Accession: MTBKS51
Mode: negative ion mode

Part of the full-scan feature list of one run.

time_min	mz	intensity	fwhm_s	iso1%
1.34	116.925	1.5e1	3	-
1.34	247.843	1.2e1	3	-
1.35	103.924	1.0e1	4	-
1.36	160.004	1.5e1	3	-
1.37	295.886	5.1e0	3	-
1.39	167.019	3.5e1	6	-
1.40	152.900	1.4e1	3	-
1.40	457.963	3.2e1	10	-
1.41	494.912	9.1e0	3	-
1.41	612.127	8.1e0	4	-
1.41	102.949	7.4e0	6	-
1.42	801.986	2.0e1	3	-
1.42	133.010	4.1e0	8	-
1.43	242.073	1.2e1	3	-
1.43	115.006	6.4e0	5	-
1.43	141.067	6.1e0	9	-
1.43	171.070	5.1e0	3	-
1.43	1121.061	3.0e0	3	-
1.44	135.056	1.7e1	9	-
1.44	789.007	8.9e0	3	-
1.45	314.999	3.1e1	4	-
1.45	689.055	2.8e1	4	-
1.45	354.987	2.0e1	5	-
1.45	456.949	1.8e1	5	-
1.45	620.005	1.2e1	4	-
1.45	639.107	1.1e1	4	-
1.45	742.974	7.1e0	7	-
1.45	171.039	4.1e0	4	-
1.45	595.907	4.1e0	7	-
1.46	457.958	3.3e1	6	-
1.46	652.102	2.4e1	6	-
1.46	635.135	2.2e1	6	-
1.46	183.012	1.8e1	8	-
1.46	391.989	1.6e1	5	-
1.46	459.961	1.3e1	3	-
1.46	116.925	1.0e1	5	-
1.46	144.044	9.1e0	2	-
1.46	181.058	9.0e0	4	-
1.46	1027.059	8.1e0	5	-
1.47	671.078	1.4e1	4	-
1.47	153.063	1.4e1	5	-
1.47	232.957	1.1e1	5	-
1.47	185.051	9.3e0	5	-
1.47	495.920	8.9e0	3	-
1.47	102.054	4.9e0	5	-
1.48	273.093	3.1e1	5	-
1.48	345.026	2.8e1	8	-
1.48	707.040	2.7e1	5	-
1.48	653.108	2.7e1	5	-
1.48	177.034	2.2e1	9	-
1.48	426.030	9.1e0	5	-
1.49	346.031	2.7e1	4	-
1.49	177.028	2.3e1	4	-
1.49	613.135	1.6e1	5	-
1.49	817.960	9.1e0	4	-
1.50	801.996	2.3e1	5	-
1.50	691.066	1.3e1	6	-
1.50	1110.041	5.1e0	4	-
1.51	314.996	3.4e1	5	-
1.51	354.994	2.1e1	5	-
1.51	701.051	4.1e0	5	-
1.51	847.147	1.1e1	4	-
1.51	551.005	1.0e1	4	-
1.51	431.951	8.1e0	7	-
1.52	354.057	3.5e1	3	-
1.52	970.160	1.7e1	5	-
1.52	112.989	9.5e0	6	-
1.53	969.173	3.8e1	6	-
1.56	146.893	4.1e0	4	-
1.56	152.896	1.5e1	3	-
1.56	612.148	1.4e1	4	-
1.56	142.993	1.3e1	5	-
1.56	761.018	7.1e0	5	-
1.56	302.133	6.1e0	4	-
1.56	690.910	4.1e0	4	-
1.57	424.036	1.6e1	4	-
1.57	102.948	1.0e1	5	-
1.58	247.854	7.1e0	4	-
1.58	145.933	4.8e0	4	-
1.59	162.986	5.1e0	6	-
1.62	111.007	2.4e1	12	-
1.62	143.042	6.1e0	4	-
1.62	542.070	4.1e0	2	-
1.62	133.050	2.2e1	4	-
1.62	141.863	4.1e0	4	-
1.63	341.102	1.2e1	4	-
1.63	105.932	3.0e0	4	-
1.64	364.896	3.0e0	5	-
1.66	128.032	3.7e1	5	-
1.67	565.037	2.7e1	5	-
1.67	376.037	1.7e1	5	-
1.68	115.002	3.3e1	7	-
1.68	381.893	1.6e1	5	-
1.68	159.894	5.1e0	4	-
1.69	516.926	7.1e0	3	-
1.71	196.955	2.9e1	6	-
1.71	126.947	1.7e1	8	-
1.72	445.936	2.1e1	7	-
1.72	388.981	1.8e1	6	-
1.72	566.049	7.1e0	4	-
1.73	355.941	9.1e0	4	-
1.73	352.940	7.1e0	5	-
1.73	326.896	3.0e0	4	-
1.73	176.840	3.0e0	6	-
1.74	424.027	1.3e1	4	-
1.74	272.084	7.4e0	3	-
1.75	913.254	3.8e1	3	-
1.75	128.035	3.2e1	6	-
1.75	376.020	1.4e1	6	-
1.75	195.946	1.0e1	4	-
1.75	103.920	9.2e0	9	-
1.75	352.947	8.1e0	3	-
1.75	303.833	5.1e0	5	-
1.75	326.896	3.0e0	4	-
1.76	156.890	5.2e0	5	-
1.77	100.930	3.0e0	2	-
1.80	152.898	1.1e1	3	-
1.80	134.985	6.1e0	6	-
1.80	579.022	4.1e0	7	-
1.81	1207.318	7.1e0	3	-
1.82	102.053	1.0e1	5	-
1.82	144.065	9.1e0	3	-
1.82	750.204	6.1e0	3	-
1.83	331.113	1.6e1	4	-
1.83	927.298	8.1e0	5	-
1.83	130.052	8.1e0	5	-
1.83	606.035	5.1e0	3	-
1.84	102.947	1.1e1	7	-
1.84	634.174	7.1e0	3	-
1.84	313.106	6.1e0	4	-
1.85	773.209	9.1e0	2	-
1.85	161.034	5.1e0	3	-
1.86	309.108	2.2e1	3	-
1.86	132.866	6.1e0	3	-
1.87	1177.333	1.3e1	5	-
1.88	152.901	9.9e0	5	-
1.89	620.008	1.0e1	4	-
1.89	927.260	4.3e0	4	-
1.90	150.040	2.2e1	3	-
1.90	635.094	2.1e1	3	-
1.90	565.033	1.9e1	4	-
1.90	633.120	1.5e1	5	-
1.90	761.999	9.1e0	4	-
1.90	131.035	5.1e0	3	-
1.90	267.906	5.1e0	4	-
1.90	171.948	5.1e0	5	-
1.91	1339.402	3.7e1	2	-
1.91	117.016	1.6e1	4	-
1.91	164.897	4.3e0	5	-
1.95	360.039	1.6e1	2	-
1.97	178.048	2.8e1	5	-
1.97	340.102	2.7e1	5	-
1.97	102.951	1.0e1	6	-
1.98	646.190	1.8e1	4	-
1.98	260.016	1.4e1	5	-
1.98	635.105	7.1e0	3	-
2.00	665.064	2.4e1	4	-
2.00	103.915	1.1e1	4	-
2.00	1059.319	1.1e1	2	-
2.01	700.108	1.6e1	4	-
2.01	1007.795	7.1e0	5	-
2.02	134.866	5.1e0	5	-
2.02	196.895	4.1e0	5	-
2.03	612.152	2.7e1	4	-
2.03	1160.331	1.4e1	4	-
2.03	1242.393	5.1e0	3	-
2.04	425.047	2.9e1	3	-
2.04	941.274	1.1e1	5	-
2.04	738.068	6.6e0	3	-
2.04	178.979	6.1e0	8	-
2.05	278.027	1.5e1	3	-
2.05	1547.469	1.0e1	6	-
2.05	113.018	9.1e0	4	-
2.05	101.940	4.1e0	6	-
2.05	104.930	3.0e0	4	-
2.06	130.088	3.3e1	3	-
2.07	306.079	2.3e1	5	-
2.07	1079.799	1.4e1	4	-
2.07	926.768	8.1e0	4	-
2.08	116.928	1.3e1	11	-
2.08	1241.362	1.1e1	4	-
2.08	658.057	3.0e0	6	-
2.09	161.044	2.2e1	4	-
2.10	113.023	1.2e1	4	-
2.10	1232.852	1.2e1	5	-
2.10	152.900	1.1e1	4	-
2.11	1152.338	7.1e0	2	-
2.11	1232.874	2.9e1	4	-
2.11	1232.334	1.5e1	6	-
2.11	102.949	1.5e1	3	-
2.11	1385.871	1.0e1	4	-
2.11	647.194	9.1e0	4	-
2.11	1693.523	5.1e0	4	-
2.11	669.216	4.1e0	4	-
2.12	1386.394	1.5e1	3	-
2.12	479.039	1.3e1	3	-
2.12	1538.942	1.3e1	3	-
2.13	1539.484	1.1e1	5	-
2.13	119.001	3.0e0	2	-
2.14	665.044	5.1e0	4	-
